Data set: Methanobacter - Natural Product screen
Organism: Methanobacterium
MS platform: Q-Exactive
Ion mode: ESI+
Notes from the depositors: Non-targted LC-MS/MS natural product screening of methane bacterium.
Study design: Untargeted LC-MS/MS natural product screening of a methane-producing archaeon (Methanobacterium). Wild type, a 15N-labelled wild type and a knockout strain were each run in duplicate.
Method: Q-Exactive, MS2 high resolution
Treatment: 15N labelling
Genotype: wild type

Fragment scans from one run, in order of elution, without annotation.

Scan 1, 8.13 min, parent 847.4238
91.927 55
177.088 709
207.099 999
283.151 183
337.159 201
367.170 317
367.452 33
369.186 33
397.181 38
411.196 38
413.212 36
423.189 33
593.999 36
642.800 37

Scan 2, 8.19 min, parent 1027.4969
71.062 267
73.078 166
103.065 431
141.068 191
149.084 176
169.063 999
171.128 802
199.123 757
243.089 307
243.102 219
261.113 273
267.148 215
285.125 274
303.135 277

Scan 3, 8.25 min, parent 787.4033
177.088 999
207.099 816
221.114 128
251.125 165
283.150 306
305.132 250
310.147 224
337.159 996
351.175 101
367.170 361
369.185 218
381.185 227
397.180 141
413.212 183

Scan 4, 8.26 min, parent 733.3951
177.088 800
207.099 999
223.130 21
253.140 99
283.150 374
301.161 37
329.192 67

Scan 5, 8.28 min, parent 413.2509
76.998 28
79.054 29
82.945 32
107.085 33
119.085 30
137.002 28
159.117 30
202.188 28
205.980 28
275.224 28
381.186 38
386.004 33
391.127 30
413.251 999

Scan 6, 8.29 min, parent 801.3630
177.088 859
201.049 25
207.099 999
253.140 55
261.107 187
277.101 87
283.151 186
293.133 112
337.159 679
351.175 66
369.186 29
383.201 58
437.156 22
455.167 162

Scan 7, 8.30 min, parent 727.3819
177.088 33
337.159 999
351.175 246
367.170 480
369.185 67
381.185 128
383.201 254
501.204 21
507.851 21
727.381 24

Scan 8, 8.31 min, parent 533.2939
91.927 31
107.049 37
135.080 95
161.096 29
165.088 31
173.096 85
177.088 91
191.107 40
207.099 37
263.136 27
337.159 999
369.186 240
457.234 43
533.294 122

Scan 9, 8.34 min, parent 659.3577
91.927 75
118.950 44
163.073 154
177.088 999
207.099 762
209.193 42
253.140 55
283.151 203
403.950 46
420.022 47
486.661 45
568.614 43
575.884 44
609.674 44

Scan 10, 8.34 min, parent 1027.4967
71.062 255
85.041 194
103.065 646
141.067 208
149.083 189
169.062 999
171.127 883
199.122 725
243.102 344
257.130 202
261.112 392
267.148 232
299.187 187
303.135 362

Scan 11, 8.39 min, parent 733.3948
59.050 277
117.091 91
163.073 51
177.088 881
207.099 999
209.129 26
253.140 50
283.151 380
301.161 93
447.346 27
477.104 25
514.232 25
606.412 25
724.693 25

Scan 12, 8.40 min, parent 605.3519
163.073 22
164.172 22
207.099 21
263.136 108
307.042 76
313.273 22
335.194 69
355.711 21
365.205 44
475.158 146
509.460 23
516.494 22
578.779 24
605.352 999

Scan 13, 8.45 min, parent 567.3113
177.088 145
207.099 85
211.144 9
283.151 11
294.116 10
305.132 10
337.159 189
351.176 12
367.170 13
381.186 161
383.201 28
397.180 24
535.285 74
567.311 999

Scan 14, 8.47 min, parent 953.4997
91.927 103
137.900 71
263.122 85
293.133 275
317.000 76
325.159 291
337.159 999
369.829 74
384.122 76
528.551 79
548.515 89
566.706 83
919.002 78
919.129 75

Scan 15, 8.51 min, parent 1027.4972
71.062 236
85.041 231
103.065 575
141.067 237
169.062 999
171.127 881
199.122 802
243.088 315
243.101 336
257.130 234
261.112 353
285.124 188
299.187 258
303.135 367

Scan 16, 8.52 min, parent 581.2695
116.914 31
163.073 41
177.088 379
207.099 282
229.843 33
235.073 53
285.911 34
337.159 999
369.185 170
376.355 35
422.954 32
440.991 34
505.274 39
543.712 37

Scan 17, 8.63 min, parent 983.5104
151.112 24
177.088 33
261.107 91
293.132 127
325.159 42
337.159 999
355.169 31
367.169 91
369.185 263
607.303 127
651.329 146
702.691 27
847.259 26
853.901 23

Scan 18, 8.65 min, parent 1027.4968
71.062 203
85.041 174
103.065 284
141.067 134
169.062 596
171.127 449
199.122 463
243.089 121
243.101 122
261.112 196
267.148 122
285.124 143
303.135 150
337.159 999

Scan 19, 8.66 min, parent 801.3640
163.073 93
169.026 141
177.088 316
207.099 177
253.140 81
261.106 756
263.122 65
279.120 83
291.119 143
293.132 481
307.148 179
325.158 106
337.159 999
425.157 73

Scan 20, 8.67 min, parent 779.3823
83.049 71
147.044 74
163.073 576
165.088 69
177.088 999
181.122 69
207.099 350
245.114 210
283.150 77
307.114 62
443.204 53
543.230 56
719.501 60
775.545 68

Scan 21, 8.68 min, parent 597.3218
81.070 61
177.088 999
207.099 640
221.760 51
237.109 63
253.140 77
254.971 52
283.151 93
337.159 61
373.226 102
416.307 56
505.271 58
518.064 53
597.321 420

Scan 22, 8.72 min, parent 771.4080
177.088 999
207.099 605
221.115 133
307.148 80
337.159 731
351.175 369
367.170 346
381.186 122
395.202 89
396.777 80
427.228 203
435.323 96
450.475 80
533.210 84

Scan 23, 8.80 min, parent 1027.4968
71.062 290
85.041 246
103.065 581
149.083 233
169.062 999
171.128 852
199.122 801
243.089 308
243.102 329
257.130 268
267.148 217
285.124 238
303.135 469
337.159 469

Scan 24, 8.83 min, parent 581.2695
91.927 32
163.073 29
177.088 174
207.099 65
253.140 41
337.159 999
369.186 270
381.186 35
549.243 31
581.269 56

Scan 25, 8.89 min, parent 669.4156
177.088 548
207.099 611
223.130 65
253.140 50
277.872 40
283.151 164
325.100 39
335.219 185
337.159 273
357.147 999
390.431 39
496.170 42
605.363 140
653.547 42

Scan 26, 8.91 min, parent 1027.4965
71.062 395
85.041 223
103.065 439
169.062 999
171.127 963
199.122 832
243.089 327
243.102 300
257.130 207
261.112 278
285.124 210
303.135 235
337.159 214
357.147 355

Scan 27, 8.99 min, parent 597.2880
145.906 45
163.073 64
177.088 693
207.099 208
221.164 64
253.140 57
283.151 57
294.269 40
373.241 41
396.814 39
551.246 442
556.142 40
569.256 48
597.288 999

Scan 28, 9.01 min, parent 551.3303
81.070 40
83.086 32
163.073 106
165.088 56
177.088 999
179.104 110
193.119 184
207.099 98
223.130 350
253.140 57
265.060 90
343.087 52
445.292 35
551.329 225

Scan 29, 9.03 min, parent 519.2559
117.054 79
163.072 522
175.075 185
177.088 999
187.075 83
207.099 893
239.125 311
253.140 89
337.140 70
349.140 185
381.167 160
443.203 571
457.219 82
519.255 603

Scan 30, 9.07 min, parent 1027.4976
71.062 217
85.041 202
103.065 491
141.067 213
169.062 733
171.127 999
199.122 717
243.088 268
243.101 247
257.130 202
261.112 270
285.124 179
303.134 315
447.181 275

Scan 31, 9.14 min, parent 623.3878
163.073 61
177.088 610
207.099 999
265.705 63
279.131 308
283.151 249
303.263 55
337.159 101
419.252 77
483.343 239
485.249 56
488.241 64
519.279 68
623.388 619

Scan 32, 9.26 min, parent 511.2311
115.075 37
142.938 999
177.088 132
253.140 36
391.282 203
511.231 79

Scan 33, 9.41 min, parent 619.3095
163.072 169
167.798 40
177.088 987
187.203 41
207.099 370
239.125 60
260.817 42
293.208 999
408.286 40
480.176 41
507.160 40
555.799 42
577.118 43
619.309 343

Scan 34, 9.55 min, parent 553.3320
89.906 48
91.927 60
163.073 77
177.088 314
183.063 47
202.955 49
207.099 73
267.710 46
381.186 348
407.131 47
424.112 51
451.862 46
519.948 48
553.332 999

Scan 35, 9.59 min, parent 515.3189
201.091 184
215.070 206
229.086 657
257.081 902
261.112 213
275.128 471
285.075 200
289.107 231
303.122 999
321.170 236
331.117 517
349.165 225
377.160 396
515.319 365

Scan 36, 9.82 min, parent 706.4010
135.080 94
311.090 113
315.122 120
329.138 259
357.133 999
375.180 94
385.129 463
385.165 93
389.159 102
403.139 110
403.175 991
431.170 825
449.217 120
477.212 709

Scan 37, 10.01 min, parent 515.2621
89.060 93
142.938 127
147.112 70
164.920 62
165.088 69
177.088 72
209.952 61
259.172 91
276.129 63
335.224 69
339.216 62
347.377 77
395.313 113
515.262 999

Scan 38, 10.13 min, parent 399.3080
57.070 112
85.065 54
85.101 25
95.085 27
115.087 28
139.073 257
199.073 21
287.088 999
337.159 133
381.315 20
399.308 845

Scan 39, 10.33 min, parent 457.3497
69.070 5
89.060 6
91.927 6
171.005 54
173.133 5
183.136 18
189.016 39
267.138 8
315.156 219
331.152 29
358.955 5
411.324 5
457.350 999

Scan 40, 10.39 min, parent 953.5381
177.088 618
207.099 999
237.109 27
253.141 109
283.151 509
301.161 57
329.193 40
651.330 29

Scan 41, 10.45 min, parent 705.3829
89.060 77
142.939 199
177.089 92
238.990 45
292.849 47
315.809 47
335.219 167
355.225 52
405.338 45
493.655 46
542.993 46
585.435 199
633.471 72
705.384 999

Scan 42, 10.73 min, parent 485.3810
59.050 42
83.049 37
145.903 23
166.817 25
167.999 24
177.089 36
181.869 23
235.074 24
247.076 23
256.935 23
406.023 23
437.940 28
457.992 25
485.382 999

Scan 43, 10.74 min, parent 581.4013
163.073 84
177.089 999
207.099 665
239.126 77
253.141 50
283.151 54
399.287 49
400.272 42
411.288 165
429.298 60
443.314 47
473.324 88
505.351 191
581.403 139

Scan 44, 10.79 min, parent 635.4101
177.089 774
207.099 999
253.141 22
283.151 446
329.193 21

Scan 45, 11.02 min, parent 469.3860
130.920 68
173.106 75
179.842 74
193.880 72
265.815 66
268.983 79
325.678 78
330.236 70
341.173 69
346.999 79
350.295 67
376.861 73
382.743 70
469.387 999

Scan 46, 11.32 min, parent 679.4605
97.101 81
123.999 80
147.883 86
165.906 83
184.960 86
193.884 103
241.103 80
338.838 78
374.265 82
405.400 82
414.134 80
467.659 82
595.504 87
679.461 999

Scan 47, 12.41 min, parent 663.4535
57.070 116
147.117 33
327.078 86
383.142 233
439.204 514
495.266 999
551.329 176

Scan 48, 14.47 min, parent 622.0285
58.029 83
106.142 78
289.942 121
312.836 83
351.960 85
392.832 78
393.970 249
398.344 87
477.989 88
540.005 146
552.334 91
571.493 86
593.328 77
622.029 999

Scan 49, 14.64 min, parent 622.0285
65.089 73
91.927 74
290.926 74
351.960 130
436.746 85
436.946 76
463.806 79
477.987 97
498.151 74
527.275 82
540.005 444
558.016 80
580.471 80
622.029 999

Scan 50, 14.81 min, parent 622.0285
122.090 71
125.991 108
129.839 72
211.264 77
289.942 79
331.953 132
341.383 72
355.984 77
371.968 77
416.474 86
456.987 71
521.272 86
540.006 479
622.029 999

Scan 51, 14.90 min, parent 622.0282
125.991 114
204.974 95
221.227 76
255.810 77
277.932 76
330.710 75
331.953 92
332.359 74
415.403 74
465.324 79
477.988 151
520.740 83
540.005 421
622.029 999

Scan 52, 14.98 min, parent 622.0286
123.856 79
130.952 81
136.956 83
289.942 98
325.790 79
338.304 85
455.987 116
477.989 134
503.365 83
540.005 146
555.318 82
593.187 88
610.180 98
622.029 999
